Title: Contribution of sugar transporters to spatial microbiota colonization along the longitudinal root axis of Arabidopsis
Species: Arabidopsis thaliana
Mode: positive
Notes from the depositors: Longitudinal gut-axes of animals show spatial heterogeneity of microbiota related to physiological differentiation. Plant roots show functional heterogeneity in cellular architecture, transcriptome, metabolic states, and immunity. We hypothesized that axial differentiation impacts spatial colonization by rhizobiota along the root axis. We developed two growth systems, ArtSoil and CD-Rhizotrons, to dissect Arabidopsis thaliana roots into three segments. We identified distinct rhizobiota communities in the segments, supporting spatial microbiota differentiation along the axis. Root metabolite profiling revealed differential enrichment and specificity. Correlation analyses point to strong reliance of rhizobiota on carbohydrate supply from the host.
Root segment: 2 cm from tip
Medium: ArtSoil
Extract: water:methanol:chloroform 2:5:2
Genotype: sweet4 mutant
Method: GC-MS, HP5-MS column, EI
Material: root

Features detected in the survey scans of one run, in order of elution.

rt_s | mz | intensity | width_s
369 | 112.1 | 4.4e3 | 3
369 | 281.0 | 2.4e3 | 2
369 | 191.0 | 1.2e4 | 1
369 | 279.0 | 7.4e3 | 1
369 | 189.0 | 4.9e3 | 2
369 | 193.0 | 4.6e3 | 1
369 | 247.0 | 3.2e3 | 2
369 | 263.0 | 2.7e3 | 1
369 | 176.9 | 2.2e3 | 2
369 | 96.0 | 2.0e3 | 2
370 | 146.1 | 4.0e3 | 1
370 | 139.9 | 2.0e3 | 2
370 | 265.0 | 2.3e3 | 1
370 | 185.0 | 6.7e3 | 2
370 | 187.0 | 4.2e3 | 1
370 | 186.0 | 2.4e3 | 2
370 | 145.0 | 2.6e3 | 2
370 | 256.0 | 2.0e3 | 1
371 | 99.0 | 2.1e3 | 2
372 | 71.1 | 1.7e4 | 2
372 | 85.1 | 1.2e4 | 2
372 | 84.1 | 4.2e3 | 2
372 | 113.1 | 4.1e3 | 2
372 | 112.1 | 2.0e3 | 2
372 | 66.0 | 1.8e4 | 2
372 | 101.0 | 4.7e3 | 1
372 | 102.0 | 4.0e3 | 2
372 | 66.9 | 3.7e3 | 3
372 | 175.0 | 2.1e3 | 1
373 | 219.1 | 1.7e4 | 1
373 | 133.0 | 1.4e4 | 1
373 | 192.1 | 1.0e4 | 1
373 | 88.0 | 1.0e4 | 1
373 | 129.1 | 3.7e3 | 2
373 | 193.1 | 3.7e3 | 1
373 | 116.0 | 2.7e3 | 2
373 | 203.0 | 2.1e3 | 2
376 | 174.1 | 8.0e3 | 1
376 | 285.0 | 1.9e3 | 1
377 | 221.1 | 4.0e3 | 1
377 | 251.0 | 2.6e3 | 1
377 | 197.0 | 3.3e3 | 1
378 | 117.0 | 1.2e4 | 2
378 | 132.0 | 6.6e3 | 2
378 | 129.0 | 3.8e3 | 2
378 | 145.0 | 2.3e3 | 1
380 | 105.0 | 4.7e3 | 2
382 | 177.0 | 1.2e4 | 1
382 | 205.0 | 1.0e4 | 1
382 | 133.0 | 8.3e3 | 2
382 | 161.0 | 4.4e3 | 1
382 | 81.0 | 2.6e3 | 2
382 | 237.0 | 2.1e3 | 1
383 | 207.0 | 8.0e3 | 2
383 | 281.0 | 2.9e3 | 2
383 | 192.9 | 2.3e3 | 1
384 | 217.0 | 2.0e3 | 2
386 | 173.1 | 4.1e3 | 1
387 | 129.0 | 3.1e3 | 2
387 | 83.1 | 3.8e3 | 2
387 | 201.1 | 1.0e4 | 2
387 | 145.0 | 6.8e3 | 1
387 | 117.0 | 6.2e3 | 2
387 | 160.0 | 5.8e3 | 1
387 | 98.1 | 3.8e3 | 1
387 | 144.0 | 3.1e3 | 1
389 | 146.1 | 3.5e3 | 1
390 | 154.0 | 3.7e3 | 2
391 | 170.0 | 5.2e3 | 1
391 | 120.0 | 1.9e3 | 2
391 | 217.0 | 5.1e3 | 1
391 | 102.0 | 2.6e3 | 2
394 | 155.0 | 2.6e3 | 1
394 | 173.0 | 1.8e3 | 2
394 | 154.0 | 1.2e4 | 1
396 | 198.0 | 2.0e3 | 1
397 | 67.0 | 2.8e3 | 2
397 | 144.0 | 1.8e3 | 2
397 | 83.1 | 1.8e4 | 2
397 | 117.0 | 1.1e4 | 2
397 | 159.0 | 1.0e4 | 1
397 | 145.0 | 1.0e4 | 1
397 | 129.0 | 8.2e3 | 2
397 | 115.1 | 6.0e3 | 2
397 | 143.0 | 5.9e3 | 2
397 | 160.1 | 5.2e3 | 1
397 | 109.0 | 4.4e3 | 2
397 | 111.0 | 3.8e3 | 1
397 | 146.1 | 3.5e3 | 2
397 | 173.0 | 3.3e3 | 2
397 | 113.1 | 9.5e3 | 2
397 | 70.1 | 9.4e3 | 2
397 | 99.1 | 3.2e3 | 2
397 | 85.1 | 1.6e4 | 2
397 | 84.1 | 9.0e3 | 2
397 | 98.1 | 2.2e3 | 2
398 | 112.0 | 2.3e3 | 2
400 | 244.0 | 8.6e3 | 2
400 | 151.0 | 4.1e3 | 2
400 | 151.9 | 1.9e3 | 2
400 | 83.0 | 1.9e3 | 2
400 | 89.0 | 3.0e3 | 2
400 | 111.0 | 1.8e3 | 2
400 | 112.1 | 2.9e3 | 1
400 | 61.0 | 2.9e3 | 2
401 | 101.1 | 3.3e3 | 2
401 | 119.0 | 3.1e3 | 2
401 | 100.1 | 1.1e4 | 1
401 | 133.0 | 7.6e3 | 2
401 | 128.0 | 5.0e3 | 1
401 | 87.9 | 3.7e3 | 2
401 | 218.1 | 1.1e4 | 1
401 | 191.0 | 5.5e3 | 2
401 | 94.0 | 5.1e3 | 2
401 | 86.0 | 3.8e3 | 2
401 | 84.1 | 3.4e3 | 2
401 | 114.1 | 3.0e3 | 1
401 | 192.1 | 2.2e3 | 1
401 | 71.1 | 1.0e4 | 2
401 | 85.1 | 6.5e3 | 2
401 | 113.0 | 2.5e3 | 2
402 | 204.1 | 3.5e3 | 1
406 | 85.1 | 2.7e3 | 3
407 | 155.0 | 2.3e3 | 1
409 | 183.1 | 1.9e3 | 2
411 | 225.0 | 7.7e3 | 1
411 | 240.0 | 7.2e3 | 1
411 | 332.0 | 6.1e3 | 1
411 | 205.0 | 4.5e3 | 1
411 | 221.0 | 4.3e3 | 1
411 | 88.0 | 4.0e3 | 2
411 | 278.1 | 3.9e3 | 1
412 | 103.1 | 1.3e4 | 2
412 | 155.0 | 7.4e3 | 2
412 | 176.0 | 6.3e3 | 1
412 | 104.0 | 4.3e3 | 1
412 | 204.1 | 1.0e4 | 1
412 | 105.0 | 5.9e3 | 2
412 | 101.1 | 3.8e3 | 2
412 | 86.0 | 3.4e3 | 3
412 | 82.1 | 1.7e4 | 1
412 | 139.1 | 1.7e4 | 1
412 | 96.1 | 1.4e4 | 2
412 | 122.1 | 1.2e4 | 1
412 | 124.1 | 1.2e4 | 1
412 | 81.0 | 1.1e4 | 2
412 | 67.0 | 9.7e3 | 2
412 | 138.1 | 9.5e3 | 1
412 | 123.1 | 9.1e3 | 1
412 | 94.1 | 7.4e3 | 1
412 | 80.1 | 6.9e3 | 2
412 | 112.1 | 4.7e3 | 2
412 | 70.0 | 4.7e3 | 2
412 | 93.0 | 4.4e3 | 2
412 | 108.1 | 4.3e3 | 2
412 | 114.0 | 3.2e3 | 2
412 | 121.1 | 3.1e3 | 2
412 | 100.0 | 2.8e3 | 3
412 | 109.0 | 2.7e3 | 2
412 | 65.0 | 2.4e3 | 2
412 | 113.0 | 2.3e3 | 2
412 | 126.1 | 1.5e4 | 2
412 | 95.0 | 1.0e4 | 2
412 | 141.1 | 7.6e3 | 2
412 | 111.1 | 5.6e3 | 2
412 | 68.1 | 4.8e3 | 2
415 | 207.0 | 6.0e3 | 2
415 | 265.0 | 3.7e3 | 2
415 | 193.0 | 1.8e3 | 2
415 | 325.1 | 9.7e3 | 1
415 | 248.9 | 2.6e3 | 1
415 | 191.0 | 2.4e3 | 2
415 | 129.0 | 2.8e3 | 2
416 | 228.0 | 7.1e3 | 1
416 | 126.1 | 1.6e4 | 2
416 | 82.1 | 1.4e4 | 1
416 | 96.1 | 1.2e4 | 2
416 | 124.1 | 1.1e4 | 1
416 | 81.1 | 1.0e4 | 2
416 | 67.1 | 9.1e3 | 2
416 | 138.1 | 8.9e3 | 1
416 | 122.1 | 7.9e3 | 2
416 | 141.1 | 7.4e3 | 2
416 | 80.1 | 6.7e3 | 2
416 | 111.1 | 5.8e3 | 1
416 | 93.0 | 4.8e3 | 1
416 | 108.0 | 4.1e3 | 2
416 | 105.0 | 3.7e3 | 2
416 | 121.0 | 3.5e3 | 1
416 | 140.1 | 3.2e3 | 2
416 | 114.0 | 3.0e3 | 1
416 | 65.0 | 2.1e3 | 2
416 | 139.1 | 1.6e4 | 1
416 | 94.0 | 7.7e3 | 1
416 | 95.0 | 7.3e3 | 2
416 | 123.1 | 7.2e3 | 1
416 | 112.1 | 4.9e3 | 2
416 | 101.0 | 3.4e3 | 2
418 | 113.1 | 8.2e3 | 2
418 | 115.0 | 2.6e3 | 5
418 | 251.0 | 1.2e4 | 2
418 | 182.0 | 2.7e3 | 2
419 | 161.0 | 2.1e3 | 3
419 | 143.1 | 5.3e3 | 2
419 | 109.0 | 4.8e3 | 2
419 | 114.0 | 3.6e3 | 2
419 | 171.0 | 9.4e3 | 2
419 | 210.0 | 9.0e3 | 2
419 | 68.1 | 7.6e3 | 2
419 | 212.1 | 6.0e3 | 2
419 | 220.0 | 4.0e3 | 2
419 | 99.0 | 3.4e3 | 2
419 | 120.0 | 2.3e3 | 2
419 | 206.1 | 2.1e3 | 2
419 | 167.0 | 1.9e3 | 2
419 | 156.0 | 4.3e3 | 1
419 | 195.0 | 2.7e3 | 2
419 | 196.0 | 1.8e3 | 2
420 | 102.0 | 2.7e3 | 2
420 | 191.0 | 2.6e3 | 2
420 | 190.0 | 5.6e3 | 1
420 | 219.0 | 3.5e3 | 1
420 | 175.0 | 2.2e3 | 2
420 | 205.0 | 1.8e3 | 1
421 | 204.0 | 2.1e3 | 1
421 | 173.0 | 1.8e3 | 1
422 | 169.0 | 3.7e3 | 1
422 | 95.0 | 2.1e3 | 2
422 | 125.0 | 6.3e3 | 1
422 | 225.0 | 3.4e3 | 1
422 | 221.0 | 2.3e3 | 2
424 | 150.0 | 7.2e3 | 2
424 | 122.0 | 2.1e3 | 2
427 | 71.1 | 1.7e4 | 2
427 | 188.0 | 1.5e4 | 1
427 | 176.0 | 1.3e4 | 2
427 | 99.1 | 9.7e3 | 2
427 | 113.0 | 7.6e3 | 2
427 | 189.1 | 7.4e3 | 1
427 | 151.0 | 7.1e3 | 2
427 | 114.0 | 7.0e3 | 2
427 | 129.0 | 5.1e3 | 2
427 | 106.0 | 3.9e3 | 2
427 | 137.0 | 2.3e3 | 2
427 | 128.0 | 2.1e3 | 2
428 | 158.0 | 1.3e4 | 2
428 | 85.1 | 1.0e4 | 2
428 | 143.0 | 5.4e3 | 3
428 | 84.0 | 3.3e3 | 2
428 | 177.0 | 4.0e3 | 2
429 | 81.0 | 8.4e3 | 2
429 | 339.0 | 2.0e3 | 1
429 | 154.0 | 1.8e3 | 2
429 | 111.0 | 7.1e3 | 1
429 | 250.9 | 1.9e3 | 1
429 | 112.0 | 3.0e3 | 2
430 | 231.0 | 1.9e3 | 1
430 | 216.0 | 1.9e3 | 2
430 | 113.0 | 6.5e3 | 2
430 | 142.0 | 1.3e4 | 3
430 | 98.0 | 2.6e3 | 2
432 | 71.1 | 1.7e4 | 2
432 | 101.0 | 6.4e3 | 2
432 | 129.0 | 4.6e3 | 2
432 | 116.0 | 4.0e3 | 2
432 | 173.0 | 3.2e3 | 1
432 | 160.0 | 2.2e3 | 1
433 | 111.0 | 2.9e3 | 2
436 | 188.0 | 2.0e3 | 2
437 | 152.0 | 5.1e3 | 2
437 | 355.1 | 4.0e3 | 1
437 | 267.0 | 3.2e3 | 2
439 | 71.1 | 7.3e3 | 2
439 | 85.1 | 6.4e3 | 2
439 | 99.0 | 2.2e3 | 2
440 | 191.0 | 2.5e3 | 2
442 | 201.0 | 2.0e3 | 2
443 | 187.1 | 1.6e4 | 1
443 | 117.0 | 8.5e3 | 2
443 | 132.0 | 4.3e3 | 3
443 | 129.0 | 2.9e3 | 2
444 | 128.0 | 4.1e3 | 2
445 | 355.0 | 2.7e3 | 2
445 | 266.9 | 2.4e3 | 1
446 | 115.0 | 2.4e3 | 3
446 | 217.0 | 2.5e3 | 2
446 | 188.1 | 9.2e3 | 1
446 | 216.1 | 8.9e3 | 1
446 | 114.0 | 4.3e3 | 1
446 | 231.0 | 2.1e3 | 1
447 | 146.0 | 4.3e3 | 1
447 | 102.0 | 2.2e3 | 2
448 | 106.1 | 8.6e3 | 2
448 | 178.0 | 4.4e3 | 2
448 | 179.0 | 2.7e3 | 3
448 | 104.0 | 2.2e3 | 2
448 | 195.1 | 6.9e3 | 1
448 | 82.5 | 4.3e3 | 1
448 | 150.0 | 2.7e3 | 2
448 | 136.0 | 2.2e3 | 2
450 | 89.0 | 3.0e3 | 2
451 | 70.1 | 1.1e4 | 2
451 | 189.0 | 2.3e3 | 2
451 | 249.0 | 7.6e3 | 2
451 | 265.0 | 1.4e4 | 2
451 | 207.0 | 1.3e4 | 2
451 | 86.1 | 1.0e4 | 2
451 | 191.0 | 4.0e3 | 2
451 | 250.9 | 3.2e3 | 1
451 | 192.9 | 2.0e3 | 2
451 | 205.0 | 1.9e3 | 2
451 | 187.1 | 4.6e3 | 1
453 | 97.1 | 5.1e3 | 2
453 | 68.1 | 4.0e3 | 1
453 | 67.0 | 2.6e3 | 2
453 | 82.0 | 2.3e3 | 2
453 | 109.0 | 3.1e3 | 2
453 | 124.1 | 2.5e3 | 1
453 | 95.0 | 1.8e3 | 3
453 | 163.0 | 1.6e4 | 1
453 | 133.0 | 1.4e4 | 2
453 | 135.0 | 7.4e3 | 2
453 | 98.0 | 5.9e3 | 2
453 | 89.0 | 3.4e3 | 2
453 | 137.0 | 2.4e3 | 2
454 | 211.0 | 1.1e4 | 1
454 | 256.0 | 1.1e4 | 1
454 | 195.0 | 5.6e3 | 1
454 | 119.0 | 2.5e3 | 2
455 | 166.0 | 2.2e3 | 2
456 | 151.0 | 3.3e3 | 2
460 | 88.0 | 2.5e3 | 2
460 | 104.0 | 5.5e3 | 1
460 | 218.0 | 2.5e3 | 1
460 | 102.0 | 1.4e4 | 2
460 | 103.0 | 1.1e4 | 2
460 | 146.1 | 8.8e3 | 2
460 | 86.0 | 8.3e3 | 2
460 | 191.1 | 8.0e3 | 2
460 | 119.0 | 7.4e3 | 2
460 | 176.0 | 5.9e3 | 1
460 | 100.0 | 5.6e3 | 1
460 | 171.0 | 4.4e3 | 2
460 | 101.0 | 4.1e3 | 2
460 | 162.0 | 3.7e3 | 1
460 | 116.0 | 3.3e3 | 2
461 | 105.0 | 3.4e3 | 2
461 | 61.0 | 2.8e3 | 2
461 | 253.0 | 1.0e4 | 1
461 | 225.0 | 4.2e3 | 1
461 | 227.0 | 3.1e3 | 1
461 | 237.0 | 2.8e3 | 1
463 | 172.0 | 2.4e3 | 1
463 | 188.0 | 4.4e3 | 1
463 | 216.1 | 3.8e3 | 1
464 | 99.1 | 1.6e4 | 2
464 | 98.1 | 1.5e4 | 1
464 | 84.1 | 1.4e4 | 2
464 | 113.1 | 1.2e4 | 2
464 | 112.1 | 1.1e4 | 2
464 | 83.1 | 7.0e3 | 2
464 | 128.0 | 2.9e3 | 2
464 | 68.1 | 1.9e3 | 2
464 | 170.2 | 1.7e4 | 1
464 | 126.1 | 8.2e3 | 2
464 | 141.1 | 5.4e3 | 2
464 | 97.1 | 4.1e3 | 2
464 | 140.1 | 3.3e3 | 1
464 | 82.1 | 2.5e3 | 1
466 | 89.0 | 2.1e3 | 2
468 | 85.1 | 8.4e3 | 2
468 | 181.0 | 8.2e3 | 2
468 | 82.0 | 2.4e3 | 2
468 | 112.1 | 9.0e3 | 2
469 | 169.0 | 3.1e3 | 1
469 | 126.0 | 1.0e4 | 4
469 | 139.0 | 6.5e3 | 2
469 | 140.0 | 2.4e3 | 3
471 | 85.1 | 6.7e3 | 2
472 | 89.0 | 2.8e3 | 2
472 | 216.0 | 1.9e3 | 1
473 | 71.1 | 1.1e4 | 2
473 | 98.0 | 3.9e3 | 2
473 | 113.1 | 3.7e3 | 1
473 | 99.1 | 3.1e3 | 2
473 | 112.0 | 3.1e3 | 2
474 | 95.0 | 2.7e3 | 3
475 | 72.1 | 1.1e4 | 2
475 | 91.0 | 5.9e3 | 2
475 | 116.0 | 4.4e3 | 2
475 | 86.0 | 2.6e3 | 2
475 | 109.0 | 2.1e3 | 2
475 | 121.0 | 1.8e3 | 1
475 | 285.1 | 1.0e4 | 1
475 | 108.0 | 4.1e3 | 2
475 | 63.0 | 3.6e3 | 2
475 | 88.0 | 2.7e3 | 2
475 | 195.0 | 2.1e3 | 1
475 | 120.0 | 2.0e3 | 1
475 | 232.0 | 1.8e3 | 1
